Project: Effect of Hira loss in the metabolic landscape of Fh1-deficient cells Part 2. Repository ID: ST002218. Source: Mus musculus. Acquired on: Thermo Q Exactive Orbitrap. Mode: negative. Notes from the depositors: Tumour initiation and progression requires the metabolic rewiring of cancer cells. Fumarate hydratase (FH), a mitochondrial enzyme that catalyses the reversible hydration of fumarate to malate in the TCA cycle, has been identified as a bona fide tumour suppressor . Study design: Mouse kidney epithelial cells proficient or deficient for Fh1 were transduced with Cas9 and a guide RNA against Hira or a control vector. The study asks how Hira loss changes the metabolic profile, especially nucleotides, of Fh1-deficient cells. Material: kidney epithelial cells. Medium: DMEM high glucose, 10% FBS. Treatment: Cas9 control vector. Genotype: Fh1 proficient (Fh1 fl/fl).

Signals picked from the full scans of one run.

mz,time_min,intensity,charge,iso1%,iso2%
142.051,8.30,2.5e5,-,-,-
241.094,8.30,2.3e5,-,-,-
102.020,8.30,2.3e5,-,-,-
207.068,8.30,2.0e5,-,-,-
283.069,8.30,1.8e5,-,-,-
232.094,8.30,1.6e5,-,-,-
362.103,8.30,1.6e5,-,-,-
187.097,8.30,1.5e5,-,-,-
219.031,8.30,1.4e5,-,-,-
284.050,8.30,1.4e5,-,-,-
202.084,8.30,1.1e5,-,-,-
219.079,8.30,9.9e4,-,-,-
208.935,8.30,9.7e4,-,-,-
211.040,8.30,8.0e4,-,-,-
87.009,8.32,8.5e5,-,-,-
111.020,8.32,6.3e5,-,-,-
132.868,8.32,4.4e5,-,-,-
290.089,8.32,3.4e5,-,-,-
115.004,8.32,2.2e5,-,-,-
170.833,8.32,1.7e5,-,-,-
125.097,8.32,1.6e5,-,-,-
252.066,8.32,1.5e5,-,-,-
515.105,8.32,1.4e5,-,-,-
243.062,8.32,1.3e5,-,-,-
441.169,8.32,1.3e5,-,-,-
115.040,8.34,5.9e5,-,-,-
88.004,8.34,5.6e5,-,-,-
116.072,8.34,3.8e5,-,-,-
178.051,8.34,3.5e5,-,-,-
404.189,8.34,3.5e5,-,-,-
361.975,8.34,1.7e5,-,-,-
124.122,8.34,1.6e5,-,-,-
150.887,8.34,1.3e5,-,-,-
365.969,8.34,1.2e5,-,-,-
241.218,8.34,9.8e4,-,-,-
152.072,8.34,9.1e4,-,-,-
129.056,8.37,5.8e5,-,-,-
102.064,8.37,5.4e5,-,-,-
304.016,8.37,5.2e5,-,-,-
101.024,8.37,4.4e5,-,-,-
306.013,8.37,4.2e5,-,-,-
163.061,8.37,3.8e5,-,-,-
256.236,8.37,3.4e5,-,-,-
217.014,8.37,3.3e5,-,-,-
457.146,8.37,2.6e5,-,-,-
227.202,8.37,2.1e5,-,-,-
317.109,8.37,1.7e5,-,-,-
217.069,8.37,1.7e5,-,-,-
152.884,8.37,1.7e5,-,-,-
154.037,8.37,1.4e5,-,-,-
421.931,8.37,1.3e5,-,-,-
219.013,8.37,1.3e5,-,-,-
308.010,8.37,1.3e5,-,-,-
152.872,8.37,1.2e5,-,-,-
517.101,8.37,1.1e5,-,-,-
575.060,8.37,1.1e5,-,-,-
107.050,8.37,1.1e5,-,-,-
168.836,8.37,1.0e5,-,-,-
216.995,8.37,8.3e4,-,-,-
149.044,8.37,8.2e4,-,-,-
140.035,8.37,8.1e4,-,-,-
136.892,8.39,6.6e5,-,-,-
130.087,8.39,5.3e5,-,-,-
75.009,8.39,2.9e5,-,-,-
181.065,8.39,2.4e5,-,-,-
135.895,8.39,2.2e5,-,-,-
363.972,8.39,1.9e5,-,-,-
279.049,8.39,1.8e5,-,-,-
132.900,8.39,1.4e5,-,-,-
173.082,8.39,1.3e5,-,-,-
127.040,8.39,1.1e5,-,-,-
264.161,8.39,1.0e5,-,-,-
181.086,8.39,9.9e4,-,-,-
185.118,8.39,9.7e4,-,-,-
269.213,8.39,9.5e4,-,-,-
126.056,8.39,8.9e4,-,-,-
125.036,8.39,8.4e4,-,-,-
181.029,8.41,7.4e5,-,-,-
262.996,8.41,6.4e5,-,-,-
85.030,8.41,6.2e5,-,-,-
205.072,8.41,5.3e5,-,-,-
167.837,8.41,3.4e5,-,-,-
393.081,8.41,3.1e5,-,-,-
249.150,8.41,1.9e5,-,-,-
136.863,8.41,1.5e5,-,-,-
117.056,8.41,1.3e5,-,-,-
268.960,8.41,1.3e5,-,-,-
199.134,8.41,1.1e5,-,-,-
153.072,8.41,9.9e4,-,-,-
295.026,8.41,9.6e4,-,-,-
405.192,8.41,9.5e4,-,-,-
459.142,8.41,9.0e4,-,-,-
98.025,8.43,8.1e5,-,-,-
260.998,8.43,6.2e5,-,-,-
169.834,8.43,4.1e5,-,-,-
247.040,8.43,3.7e5,-,-,-
325.095,8.43,2.1e5,-,-,-
171.832,8.43,1.6e5,-,-,-
422.090,8.43,1.2e5,-,-,-
177.092,8.43,1.2e5,-,-,-
135.971,8.43,1.1e5,-,-,-
82.954,8.43,1.1e5,-,-,-
170.028,8.43,8.6e4,-,-,-
239.030,8.47,4.3e5,-,-,-
450.119,8.47,1.3e5,-,-,-
219.164,8.47,1.2e5,-,-,-
241.027,8.47,1.2e5,-,-,-
261.012,8.47,8.6e4,-,-,-
164.039,8.49,2.5e5,-,-,-
183.103,8.49,8.3e4,-,-,-
335.050,8.51,9.8e5,1,11,-
392.160,8.51,7.1e5,1,14,-
73.030,8.51,6.0e5,-,-,-
203.054,8.51,5.6e5,1,7,-
241.145,8.51,1.5e5,-,-,-
385.133,8.51,9.3e4,-,-,-
200.174,8.51,9.0e4,-,-,-
148.044,8.51,8.7e4,-,-,-
173.093,8.53,9.5e5,1,7,-
346.118,8.53,1.7e5,-,-,-
378.109,8.53,1.6e5,-,-,-
363.152,8.53,9.1e4,-,-,-
355.173,8.55,2.7e5,1,19,-
349.100,8.55,1.5e5,-,-,-
219.186,8.55,1.2e5,-,-,-
106.041,8.55,1.2e5,-,-,-
355.107,8.55,1.2e5,-,-,-
83.025,8.55,1.1e5,-,-,-
603.248,8.55,8.5e4,-,-,-
182.032,8.55,8.2e4,-,-,-
98.025,8.58,7.1e5,-,-,-
370.116,8.58,1.2e5,-,-,-
343.136,8.58,1.2e5,-,-,-
73.030,8.62,5.8e5,-,-,-
244.067,8.62,3.4e5,-,-,-
161.057,8.62,2.3e5,-,-,-
133.087,8.62,1.5e5,-,-,-
115.051,8.62,1.4e5,-,-,-
347.121,8.62,1.0e5,-,-,-
243.046,8.62,9.9e4,-,-,-
381.204,8.62,9.8e4,-,-,-
88.049,8.62,8.5e4,-,-,-
351.178,8.64,6.3e5,1,17,-
130.087,8.64,4.5e5,-,-,-
202.072,8.64,3.0e5,-,-,-
248.973,8.64,2.5e5,-,-,-
209.067,8.64,1.5e5,-,-,-
250.037,8.64,9.9e4,-,-,-
141.056,8.64,8.3e4,-,-,-
272.063,8.64,8.1e4,-,-,-
197.808,8.66,3.4e5,-,-,-
399.132,8.66,1.1e5,-,-,-
419.204,8.68,4.3e5,1,21,-
310.115,8.68,2.1e5,-,-,-
377.143,8.68,2.1e5,-,-,-
206.047,8.68,1.8e5,-,-,-
224.013,8.68,1.0e5,-,-,-
82.030,8.70,9.5e4,-,-,-
267.096,8.74,2.0e5,-,-,-
456.203,8.77,2.6e5,1,24,-
73.030,8.79,5.9e5,-,-,-
71.014,8.79,2.8e5,-,-,-
784.151,8.79,2.7e5,1,32,-
478.185,8.79,2.3e5,1,24,-
202.084,8.79,1.9e5,-,-,-
429.142,8.79,1.0e5,-,-,-
101.024,8.81,7.1e5,-,-,-
361.136,8.81,1.1e5,-,-,-
227.104,8.81,8.5e4,-,-,-
103.999,8.83,5.1e5,-,-,-
447.161,8.83,9.3e4,-,-,-
119.035,8.85,8.5e5,-,-,-
165.019,8.85,3.4e5,-,-,-
215.021,8.85,1.5e5,-,-,-
192.051,8.85,8.5e4,-,-,-
93.019,8.87,1.2e5,-,-,-
87.009,8.89,7.9e5,-,-,-
188.057,8.89,2.2e5,-,-,-
485.128,8.89,1.6e5,-,-,-
267.025,8.89,1.1e5,-,-,-
425.107,8.89,1.0e5,-,-,-
169.066,8.89,8.1e4,-,-,-
71.014,8.91,1.0e6,-,-,-
73.030,8.91,6.1e5,-,-,-
456.131,8.91,1.8e5,-,-,-
169.834,8.91,9.3e4,-,-,-
427.126,8.93,2.1e5,1,19,-
80.917,8.93,1.5e5,-,-,-
88.040,8.93,1.4e5,-,-,-
155.108,8.93,1.3e5,-,-,-
167.058,8.95,4.7e5,1,14,-
232.094,8.95,4.6e5,-,-,-
368.125,8.95,3.9e5,-,-,-
95.976,8.95,3.6e5,-,-,-
300.112,8.95,2.7e5,-,-,-
178.072,8.98,8.9e5,1,8,-
118.051,8.98,6.8e5,-,-,-
239.077,8.98,3.5e5,-,-,-
170.102,8.98,1.8e5,-,-,-
188.068,8.98,1.1e5,-,-,-
234.042,8.98,1.1e5,-,-,-
276.039,8.98,8.4e4,-,-,-
85.030,9.00,8.8e5,-,-,-
191.129,9.00,1.0e5,-,-,-
217.021,9.00,8.4e4,-,-,-
273.121,9.02,5.3e5,1,12,-
186.088,9.02,5.2e5,1,9,-
248.058,9.02,2.0e5,-,-,-
601.233,9.02,1.9e5,1,36,-
141.017,9.02,1.8e5,-,-,-
214.071,9.02,1.3e5,-,-,-
132.067,9.02,1.3e5,-,-,-
312.130,9.02,1.2e5,-,-,-
355.098,9.02,1.1e5,-,-,-
623.214,9.02,1.1e5,-,-,-
233.044,9.02,1.1e5,-,-,-
219.167,9.02,8.6e4,-,-,-
412.126,9.02,8.1e4,-,-,-
134.061,9.04,3.2e5,-,-,-
215.024,9.04,2.7e5,-,-,-
156.067,9.04,2.3e5,-,-,-
592.190,9.04,1.5e5,-,-,-
463.094,9.04,1.4e5,-,-,-
170.833,9.04,1.4e5,-,-,-
153.017,9.04,1.3e5,-,-,-
270.102,9.04,1.2e5,-,-,-
103.015,9.04,1.1e5,-,-,-
407.167,9.04,1.1e5,-,-,-
256.086,9.04,8.8e4,-,-,-
269.088,9.04,8.5e4,-,-,-
116.929,9.06,4.0e5,-,-,-
293.011,9.06,2.1e5,-,-,-
172.830,9.06,1.5e5,-,-,-
168.836,9.06,1.4e5,-,-,-
267.072,9.06,8.4e4,-,-,-
85.030,9.08,8.9e5,1,6,-
168.050,9.08,3.5e5,-,-,-
215.042,9.08,3.1e5,-,-,-
361.125,9.08,2.3e5,-,-,-
381.102,9.08,2.2e5,-,-,-
330.123,9.08,1.8e5,-,-,-
181.061,9.08,1.5e5,-,-,-
283.030,9.08,1.2e5,-,-,-
321.080,9.08,1.0e5,-,-,-
174.077,9.08,8.8e4,-,-,-
260.980,9.10,8.2e5,-,-,-
149.046,9.10,5.6e5,-,-,-
383.115,9.10,3.0e5,-,-,-
326.146,9.10,2.3e5,-,-,-
99.045,9.10,2.1e5,-,-,-
473.240,9.10,1.8e5,-,-,-
74.025,9.10,1.5e5,-,-,-
226.109,9.10,1.3e5,-,-,-
261.060,9.10,1.3e5,-,-,-
215.047,9.10,1.3e5,-,-,-
344.099,9.10,1.1e5,-,-,-
260.058,9.10,9.3e4,-,-,-
336.130,9.10,8.9e4,-,-,-
510.103,9.10,8.5e4,-,-,-
87.009,9.12,9.9e5,-,-,-
465.198,9.12,1.9e5,-,-,-
525.219,9.12,1.5e5,1,26,-
173.045,9.12,1.4e5,-,-,-
406.172,9.12,1.2e5,-,-,-
372.134,9.12,1.2e5,-,-,-
136.991,9.12,8.8e4,-,-,-
146.082,9.14,1.7e5,-,-,-
212.087,9.14,1.4e5,-,-,-
201.038,9.14,1.1e5,-,-,-
358.136,9.16,4.6e5,-,-,-
210.081,9.16,1.9e5,-,-,-
113.061,9.16,1.7e5,-,-,-
186.038,9.16,1.4e5,-,-,-
221.150,9.16,1.1e5,-,-,-
127.051,9.16,9.8e4,-,-,-
215.001,9.16,8.3e4,-,-,-
531.185,9.18,2.0e5,-,-,-
239.060,9.18,1.6e5,-,-,-
135.082,9.18,1.4e5,-,-,-
130.095,9.18,1.3e5,-,-,-
294.180,9.18,1.0e5,-,-,-
145.062,9.18,9.7e4,-,-,-
223.028,9.18,9.5e4,-,-,-
167.054,9.18,9.2e4,-,-,-
258.982,9.20,8.9e5,-,-,-
278.981,9.20,3.6e5,-,-,-
330.142,9.20,3.5e5,-,-,-
75.009,9.20,2.7e5,-,-,-
118.063,9.20,2.0e5,-,-,-
281.073,9.20,1.9e5,-,-,-
72.993,9.20,1.8e5,-,-,-
243.055,9.20,1.6e5,-,-,-
376.119,9.20,1.4e5,-,-,-
216.088,9.20,1.2e5,-,-,-
118.087,9.20,1.1e5,-,-,-
302.086,9.20,1.1e5,-,-,-
340.072,9.20,8.5e4,-,-,-
118.046,9.22,3.7e5,-,-,-
139.007,9.22,2.8e5,-,-,-
176.009,9.22,2.4e5,-,-,-
78.919,9.22,1.8e5,-,-,-
259.105,9.22,1.4e5,-,-,-
681.268,9.22,1.0e5,-,-,-
387.098,9.22,1.0e5,-,-,-
124.040,9.22,1.0e5,-,-,-
300.130,9.25,9.3e5,1,12,-
72.009,9.25,8.9e5,-,-,-
177.041,9.25,3.0e5,-,-,-
540.227,9.25,2.9e5,-,-,-
378.137,9.25,1.6e5,-,-,-
611.220,9.25,1.3e5,-,-,-
97.030,9.25,1.3e5,-,-,-
306.100,9.27,6.5e5,1,12,-
375.115,9.27,5.4e5,-,-,-
470.179,9.27,5.2e5,1,25,-
382.104,9.27,3.3e5,-,-,-
74.531,9.27,2.9e5,-,-,-
400.132,9.27,2.7e5,-,-,-
342.134,9.27,1.9e5,-,-,-
207.103,9.27,1.9e5,-,-,-
305.104,9.27,1.7e5,-,-,-
331.134,9.27,1.5e5,-,-,-
199.098,9.27,1.4e5,-,-,-
261.067,9.27,1.3e5,-,-,-
74.025,9.29,6.6e5,-,-,-
307.095,9.29,4.5e5,-,-,-
119.048,9.29,3.6e5,-,-,-
272.087,9.29,2.6e5,-,-,-
158.045,9.29,1.3e5,-,-,-
275.066,9.29,1.3e5,-,-,-
122.033,9.29,1.2e5,-,-,-
115.921,9.29,1.0e5,-,-,-
73.030,9.31,6.3e5,-,-,-
118.055,9.31,5.3e5,-,-,-
195.058,9.31,3.6e5,-,-,-
95.014,9.31,3.6e5,-,-,-
125.024,9.31,1.9e5,-,-,-
259.105,9.31,1.6e5,-,-,-
195.063,9.31,1.5e5,-,-,-
95.025,9.31,1.1e5,-,-,-
200.054,9.33,7.0e5,-,-,-
298.137,9.33,3.3e5,-,-,-
118.064,9.33,3.2e5,-,-,-
308.058,9.33,3.0e5,-,-,-
75.009,9.33,3.0e5,-,-,-
118.057,9.33,2.9e5,-,-,-
454.241,9.33,2.7e5,-,-,-
298.168,9.33,2.4e5,-,-,-
385.116,9.33,2.1e5,-,-,-
298.087,9.33,2.1e5,-,-,-
260.075,9.33,1.5e5,-,-,-
418.173,9.33,1.3e5,-,-,-
118.035,9.33,1.2e5,-,-,-
298.254,9.33,1.2e5,-,-,-
508.147,9.33,9.7e4,-,-,-
120.055,9.35,6.3e5,-,-,-
212.054,9.35,4.1e5,-,-,-
195.044,9.35,2.9e5,-,-,-
310.130,9.35,2.4e5,-,-,-
118.039,9.35,2.1e5,-,-,-
80.917,9.35,2.0e5,-,-,-
298.066,9.35,1.6e5,-,-,-
299.099,9.35,1.5e5,-,-,-
144.067,9.35,1.4e5,-,-,-
376.092,9.35,1.2e5,-,-,-
277.033,9.37,7.6e5,-,-,-
103.999,9.37,5.1e5,-,-,-
274.178,9.37,3.1e5,-,-,-
320.097,9.37,2.5e5,-,-,-
430.157,9.37,2.1e5,-,-,-
160.062,9.37,1.6e5,-,-,-
243.087,9.37,1.4e5,-,-,-
98.025,9.39,7.0e5,-,-,-
211.001,9.39,4.3e5,-,-,-
546.173,9.39,4.0e5,-,-,-
401.076,9.39,3.6e5,-,-,-
368.157,9.39,2.3e5,-,-,-
116.080,9.39,2.1e5,-,-,-
381.102,9.39,2.0e5,-,-,-
83.014,9.39,1.7e5,-,-,-
369.085,9.39,1.7e5,-,-,-
328.125,9.39,1.3e5,-,-,-
170.082,9.39,1.3e5,-,-,-
419.086,9.39,1.1e5,-,-,-
321.080,9.39,1.1e5,-,-,-
118.023,9.39,8.6e4,-,-,-
188.093,9.41,4.4e5,-,-,-
391.065,9.41,3.9e5,-,-,-
139.007,9.41,3.2e5,-,-,-
86.025,9.41,1.8e5,-,-,-
225.062,9.41,1.8e5,-,-,-
141.017,9.41,1.3e5,-,-,-
250.093,9.41,1.2e5,-,-,-
375.154,9.41,1.1e5,-,-,-
239.115,9.41,1.1e5,-,-,-
294.180,9.41,8.6e4,-,-,-
131.035,9.43,9.5e5,-,-,-
138.020,9.43,9.0e5,-,-,-
360.123,9.43,8.7e5,1,21,-
73.030,9.43,6.8e5,-,-,-
